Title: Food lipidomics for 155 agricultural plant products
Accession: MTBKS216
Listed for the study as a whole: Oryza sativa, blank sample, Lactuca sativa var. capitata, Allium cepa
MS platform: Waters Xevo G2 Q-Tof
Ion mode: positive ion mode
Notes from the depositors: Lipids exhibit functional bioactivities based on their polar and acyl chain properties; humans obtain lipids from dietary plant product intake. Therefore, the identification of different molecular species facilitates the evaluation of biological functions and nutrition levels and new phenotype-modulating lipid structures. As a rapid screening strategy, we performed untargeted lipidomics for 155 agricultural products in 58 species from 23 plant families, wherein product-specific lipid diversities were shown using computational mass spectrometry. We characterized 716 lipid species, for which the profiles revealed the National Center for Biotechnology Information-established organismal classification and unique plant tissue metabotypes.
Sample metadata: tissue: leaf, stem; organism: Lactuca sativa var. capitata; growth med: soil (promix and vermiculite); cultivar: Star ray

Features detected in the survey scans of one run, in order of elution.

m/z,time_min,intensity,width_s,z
828.666,6.99,3.2e2,4,-
170.128,6.99,9.9e2,9,-
756.567,6.99,7.8e2,3,-
850.601,6.99,6.1e2,2,-
769.715,6.99,5.8e2,5,-
551.424,6.99,5.5e2,14,-
884.728,6.99,4.7e2,4,-
565.547,6.99,4.1e2,3,-
768.723,7.00,8.7e2,3,-
149.931,7.00,8.5e2,4,-
764.698,7.00,5.0e2,2,-
608.604,7.00,3.6e2,3,-
1011.867,7.00,8.6e2,4,1
1463.001,7.00,7.3e2,9,-
589.592,7.00,5.8e2,2,-
139.120,7.00,3.4e2,3,-
568.433,7.00,3.2e2,3,-
1051.865,7.00,3.0e2,2,-
894.551,7.00,6.6e2,7,-
1462.970,7.00,5.3e2,4,-
885.543,7.00,3.8e2,2,-
1466.999,7.01,1.4e3,3,-
549.527,7.01,6.5e2,5,-
872.723,7.01,6.1e2,4,-
552.540,7.01,4.6e2,2,-
673.483,7.01,4.0e2,6,-
714.504,7.01,1.5e3,20,-
170.126,7.01,8.2e2,2,-
769.687,7.01,6.1e2,5,-
781.544,7.01,6.0e2,2,-
607.608,7.01,5.5e2,2,-
874.613,7.01,4.4e2,3,-
787.587,7.01,3.5e2,5,-
1467.042,7.02,1.3e3,2,-
886.734,7.02,8.3e2,2,-
872.690,7.02,6.4e2,8,1
783.560,7.02,5.9e2,4,-
1463.970,7.02,5.2e2,10,-
392.282,7.02,4.0e2,23,-
562.556,7.02,3.5e2,7,-
638.614,7.02,3.4e2,2,-
596.497,7.03,7.9e2,2,-
907.532,7.03,6.3e2,6,1
429.363,7.03,4.6e2,2,-
575.499,7.03,4.5e2,4,-
908.526,7.03,3.9e2,5,-
782.577,7.03,1.2e3,13,-
561.560,7.03,8.6e2,6,-
578.587,7.03,8.2e2,5,1
747.615,7.03,5.7e2,4,-
1012.850,7.03,5.1e2,6,-
1445.952,7.03,4.6e2,7,-
553.447,7.03,4.2e2,5,-
899.741,7.04,8.5e2,6,-
942.690,7.04,5.5e2,3,-
619.614,7.04,5.3e2,9,-
907.550,7.04,4.8e2,14,1
864.712,7.05,4.4e2,6,-
562.577,7.05,3.1e2,4,-
629.580,7.05,3.0e2,5,-
768.649,7.06,1.3e3,4,-
871.684,7.06,1.1e3,5,-
900.762,7.06,7.5e2,8,1
780.565,7.06,6.5e2,6,1
1469.012,7.06,5.6e2,16,-
723.693,7.06,5.3e2,4,-
279.157,7.06,4.2e2,3,-
710.479,7.06,3.5e2,4,-
687.639,7.06,3.2e2,5,-
581.574,7.07,7.8e2,4,-
760.593,7.07,5.1e2,10,-
1450.005,7.07,4.9e2,4,-
890.035,7.07,3.0e2,5,-
391.285,7.08,1.3e3,12,-
1467.011,7.08,1.2e3,17,-
893.529,7.08,1.1e3,7,-
817.595,7.08,9.3e2,7,-
905.543,7.08,7.0e2,3,-
147.934,7.08,6.3e2,5,-
596.477,7.08,4.2e2,6,-
699.570,7.10,5.2e2,4,-
599.546,7.10,3.8e2,2,-
543.480,7.10,3.7e2,4,-
611.588,7.10,3.3e2,7,-
397.378,7.10,3.2e2,8,-
633.605,7.10,3.0e2,8,-
882.696,7.11,1.5e3,5,1
902.531,7.11,1.5e3,11,-
818.609,7.11,1.0e3,4,-
716.515,7.11,6.2e2,7,-
203.181,7.11,4.2e2,4,-
713.552,7.11,4.1e2,6,-
263.127,7.11,3.5e2,5,-
237.112,7.11,3.2e2,8,-
844.607,7.11,3.0e2,7,-
841.695,7.12,8.5e2,8,-
645.494,7.12,4.3e2,4,-
917.038,7.12,3.7e2,10,-
1450.987,7.12,3.5e2,8,-
552.436,7.12,3.4e2,6,-
896.676,7.14,5.5e2,6,-
806.726,7.14,5.3e2,5,-
842.659,7.14,5.2e2,7,-
629.581,7.14,4.2e2,6,-
771.697,7.14,3.7e2,5,-
918.758,7.16,1.4e3,4,-
872.724,7.16,5.1e2,9,-
873.555,7.16,4.9e2,8,-
575.510,7.16,4.5e2,7,-
191.104,7.16,3.9e2,7,-
585.519,7.18,5.7e2,13,-
535.514,7.18,4.8e2,5,-
766.633,7.19,9.2e2,6,-
698.681,7.19,9.0e2,9,-
895.683,7.19,7.5e2,8,-
912.650,7.19,5.3e2,5,-
1081.898,7.19,5.0e2,3,-
899.730,7.19,3.1e2,3,-
902.025,7.21,1.5e3,3,-
895.521,7.21,7.5e2,4,-
780.555,7.21,6.2e2,19,-
900.534,7.21,6.1e2,6,2
621.590,7.21,5.1e2,11,-
1442.001,7.21,4.1e2,3,-
190.957,7.22,6.8e2,15,-
941.648,7.22,6.0e2,5,-
782.558,7.22,5.5e2,5,-
610.626,7.22,5.3e2,5,-
559.540,7.22,5.1e2,12,-
509.523,7.23,1.1e3,3,-
147.927,7.23,9.5e2,5,-
1468.015,7.23,6.8e2,23,-
581.474,7.23,4.4e2,5,-
716.529,7.23,3.6e2,7,-
298.272,7.25,1.0e3,5,-
1468.050,7.25,5.4e2,7,-
840.701,7.26,1.1e3,5,-
914.781,7.26,8.6e2,6,1
870.689,7.26,6.9e2,8,-
784.563,7.26,6.3e2,13,-
392.292,7.26,5.5e2,8,-
850.592,7.26,5.0e2,5,-
781.562,7.26,3.9e2,9,-
886.562,7.26,3.5e2,5,-
897.533,7.26,3.4e2,12,-
940.796,7.26,3.3e2,6,-
338.339,7.27,4.5e2,4,-
895.556,7.27,4.4e2,3,-
598.571,7.27,4.3e2,4,-
597.482,7.27,3.4e2,6,-
760.601,7.27,3.2e2,5,-
885.558,7.27,3.1e2,4,-
565.554,7.28,1.2e3,12,-
862.622,7.28,6.0e2,5,1
900.728,7.28,4.1e2,8,-
622.609,7.29,6.9e2,10,1
907.520,7.29,4.7e2,10,-
783.577,7.29,4.3e2,3,-
980.277,7.30,8.9e2,3,-
1462.983,7.30,4.3e2,6,-
279.161,7.31,4.2e2,4,-
149.025,7.31,9.3e2,5,-
695.453,7.31,6.4e2,1,-
608.608,7.31,4.4e2,4,-
760.577,7.31,4.1e2,2,-
892.712,7.31,4.0e2,2,-
897.039,7.31,3.5e2,16,-
929.805,7.31,3.4e2,4,-
896.550,7.31,3.2e2,2,-
902.549,7.31,3.0e2,7,-
691.495,7.32,9.3e2,3,-
894.547,7.32,8.5e2,8,-
889.540,7.32,8.0e2,6,2
877.767,7.32,6.5e2,3,-
689.665,7.32,5.9e2,5,-
279.157,7.32,4.3e2,2,-
582.581,7.32,3.8e2,2,-
757.893,7.32,3.4e2,1,-
207.163,7.32,3.1e2,2,-
170.129,7.32,9.9e2,4,-
747.606,7.32,6.2e2,7,-
673.478,7.32,4.0e2,1,-
1462.997,7.32,4.0e2,3,-
916.547,7.32,3.9e2,2,-
1040.890,7.32,3.5e2,7,-
747.593,7.33,8.1e2,2,-
1003.829,7.33,4.9e2,1,1
748.608,7.33,4.9e2,3,-
893.542,7.33,1.4e3,3,-
149.933,7.33,1.1e3,3,-
890.553,7.33,9.8e2,6,2
756.548,7.33,9.3e2,1,-
147.932,7.33,8.3e2,16,-
688.661,7.33,6.6e2,4,-
757.538,7.33,5.4e2,3,-
876.755,7.33,5.4e2,3,-
892.535,7.33,5.3e2,4,-
713.490,7.33,5.1e2,16,-
170.133,7.33,4.8e2,5,-
915.071,7.33,4.7e2,7,-
1038.891,7.34,1.2e3,11,-
890.038,7.34,9.7e2,5,1
688.638,7.34,7.6e2,2,-
629.578,7.34,6.3e2,8,-
1466.025,7.34,5.8e2,1,-
429.376,7.34,5.5e2,1,-
908.762,7.34,5.1e2,3,-
1470.024,7.34,4.2e2,2,-
651.409,7.34,3.7e2,6,-
870.724,7.34,3.7e2,3,-
897.548,7.34,3.3e2,1,-
829.698,7.34,1.2e3,4,-
449.339,7.34,5.2e2,3,-
808.556,7.34,4.0e2,3,-
535.514,7.34,3.5e2,3,-
580.470,7.34,3.2e2,2,-
873.577,7.34,9.1e2,2,-
565.549,7.34,8.5e2,3,-
715.501,7.34,4.9e2,6,-
1468.996,7.34,3.9e2,4,-
1451.961,7.34,3.5e2,3,-
844.595,7.34,3.1e2,12,-
1024.856,7.36,5.9e2,4,-
716.513,7.36,3.9e2,3,-
908.544,7.36,3.4e2,12,-
171.151,7.36,3.3e2,24,-
1038.877,7.37,9.4e2,7,-
894.521,7.37,4.7e2,5,-
599.513,7.37,3.3e2,7,-
609.610,7.38,5.8e2,5,-
782.541,7.38,5.4e2,7,-
1039.903,7.38,4.5e2,7,-
907.526,7.38,3.8e2,4,-
903.795,7.39,1.1e3,4,-
900.747,7.39,4.5e2,8,-
902.779,7.40,8.9e2,6,1
581.574,7.40,6.5e2,7,-
963.788,7.40,6.3e2,5,-
1464.997,7.40,6.0e2,7,-
1467.994,7.40,5.2e2,7,-
782.586,7.40,4.7e2,5,-
896.530,7.40,3.5e2,10,-
898.686,7.42,1.1e3,6,-
906.761,7.42,8.5e2,3,1
1022.840,7.42,7.7e2,5,-
1024.825,7.42,7.6e2,6,1
756.707,7.42,7.0e2,7,-
784.579,7.42,6.4e2,5,-
536.350,7.42,5.1e2,6,-
892.041,7.42,4.8e2,6,-
1469.034,7.42,4.1e2,13,-
610.617,7.42,3.3e2,6,-
129.105,7.42,3.0e2,26,-
561.563,7.43,1.4e3,5,1
690.507,7.43,1.4e3,10,-
1024.841,7.43,1.1e3,8,-
891.556,7.43,1.1e3,4,-
896.769,7.43,1.1e3,6,-
936.795,7.43,9.7e2,8,-
913.671,7.43,8.2e2,5,-
665.633,7.43,7.7e2,7,-
548.547,7.43,7.0e2,8,-
902.032,7.43,3.2e2,8,-
547.547,7.45,1.2e3,4,-
962.797,7.45,1.0e3,7,-
627.577,7.45,5.0e2,4,-
940.803,7.45,4.7e2,7,1
783.603,7.45,4.3e2,7,-
1008.824,7.46,1.5e3,6,-
444.378,7.46,1.3e3,10,-
893.552,7.46,9.8e2,9,-
895.541,7.46,6.8e2,15,1
780.535,7.46,6.8e2,7,-
695.469,7.46,5.4e2,15,-
575.505,7.46,3.3e2,7,-
929.814,7.47,1.0e3,7,-
704.648,7.47,8.2e2,3,1
409.383,7.47,8.1e2,11,-
540.458,7.47,5.3e2,6,-
579.418,7.47,5.1e2,7,-
781.556,7.47,4.0e2,6,-
692.521,7.47,3.8e2,8,-
167.034,7.47,3.2e2,40,-
928.794,7.49,1.3e3,11,-
645.352,7.49,6.5e2,8,1
606.609,7.49,6.0e2,5,-
692.501,7.49,5.1e2,6,-
757.563,7.49,4.1e2,8,-
338.339,7.49,3.3e2,10,-
921.758,7.50,1.0e3,9,1
190.955,7.50,7.3e2,8,-
682.677,7.50,5.7e2,8,-
870.699,7.50,5.2e2,8,-
897.547,7.50,3.9e2,8,-
996.894,7.50,3.1e2,7,-
973.808,7.50,3.0e2,14,-
704.634,7.52,1.5e3,3,-
881.740,7.52,8.7e2,4,-
673.470,7.52,5.8e2,9,-
705.660,7.52,5.5e2,5,-
716.526,7.52,4.9e2,21,-
786.597,7.52,4.7e2,17,-
644.332,7.52,4.3e2,5,-
906.052,7.52,3.7e2,5,-
746.572,7.52,3.2e2,9,-
534.419,7.53,1.4e3,9,-
759.567,7.53,7.2e2,15,-
169.132,7.53,6.2e2,6,-
745.579,7.53,4.4e2,8,-
1464.990,7.53,4.2e2,4,-
538.367,7.53,4.2e2,5,-
392.296,7.53,4.0e2,5,-
712.489,7.54,1.3e3,17,-
994.871,7.54,1.3e3,10,-
780.560,7.54,8.3e2,14,-
765.628,7.54,4.0e2,4,-
590.601,7.54,4.0e2,3,-
907.510,7.54,3.4e2,11,-
782.575,7.55,1.1e3,6,-
756.553,7.55,1.1e3,5,-
170.129,7.55,9.9e2,47,-
688.495,7.55,9.2e2,18,-
891.050,7.55,6.6e2,6,-
766.692,7.55,5.4e2,8,-
457.380,7.55,5.0e2,16,-
697.483,7.56,4.6e2,5,-
1465.986,7.56,3.5e2,3,-
1114.902,7.56,3.5e2,4,-
147.933,7.57,1.2e3,16,-
780.547,7.57,8.0e2,16,-
269.227,7.57,6.0e2,8,-
413.322,7.57,5.7e2,13,-
580.424,7.57,5.2e2,6,-
996.877,7.57,4.3e2,6,-
760.582,7.57,4.2e2,5,-
597.414,7.57,4.1e2,11,-
621.622,7.57,3.7e2,8,-
604.604,7.57,3.5e2,7,-
1180.782,7.57,1.5e3,8,-
1109.905,7.57,9.7e2,4,-
391.337,7.57,8.0e2,7,-
891.062,7.57,6.4e2,5,-
909.541,7.57,6.1e2,5,-
555.455,7.57,5.4e2,8,-
397.380,7.57,4.8e2,4,-
689.493,7.57,3.4e2,7,-
598.431,7.57,3.4e2,6,-
177.163,7.58,1.3e3,8,-
551.425,7.58,1.1e3,8,-
203.179,7.58,1.1e3,12,-
580.600,7.58,8.9e2,7,1
715.515,7.58,8.9e2,12,-
1108.885,7.58,8.1e2,4,-
1061.915,7.58,5.7e2,4,-
564.580,7.58,5.6e2,12,-
1467.007,7.58,5.5e2,7,-
443.369,7.58,5.4e2,5,-
596.480,7.58,4.0e2,4,-
686.659,7.58,3.5e2,9,-
591.584,7.58,3.2e2,5,-
1182.798,7.59,1.0e3,9,-
149.933,7.59,9.4e2,8,-
579.426,7.59,6.3e2,9,-
543.495,7.59,5.7e2,14,-
1061.890,7.59,4.4e2,7,-
754.695,7.59,4.1e2,10,-
575.513,7.59,3.5e2,10,-
137.130,7.59,3.2e2,10,-
908.513,7.59,3.2e2,6,-
1179.792,7.61,1.4e3,7,-
188.960,7.61,9.6e2,18,-
595.495,7.61,8.3e2,7,-
391.331,7.61,7.4e2,6,-
686.648,7.61,6.6e2,7,-
765.642,7.61,6.6e2,6,-
596.449,7.61,4.1e2,10,-
171.152,7.61,4.0e2,6,-
446.386,7.61,3.3e2,7,-
595.483,7.63,1.3e3,7,1
149.930,7.63,1.1e3,11,-
893.560,7.63,7.5e2,9,-
928.781,7.63,7.0e2,6,-
536.303,7.63,3.9e2,11,-
889.547,7.65,1.1e3,7,2
409.382,7.65,8.3e2,5,-
891.547,7.65,6.9e2,10,-
906.560,7.65,4.8e2,7,-
764.643,7.67,8.0e2,11,-
715.505,7.67,7.9e2,8,1
1011.844,7.69,1.0e3,10,-
1024.850,7.69,1.0e3,6,-
908.768,7.69,8.5e2,6,-
844.706,7.69,5.1e2,5,-
1466.005,7.69,3.1e2,8,-
900.712,7.71,1.3e3,7,-
591.576,7.71,6.9e2,14,1
780.706,7.71,6.0e2,5,-
537.559,7.73,5.9e2,8,-
338.341,7.73,4.8e2,8,-
930.799,7.74,6.4e2,13,-
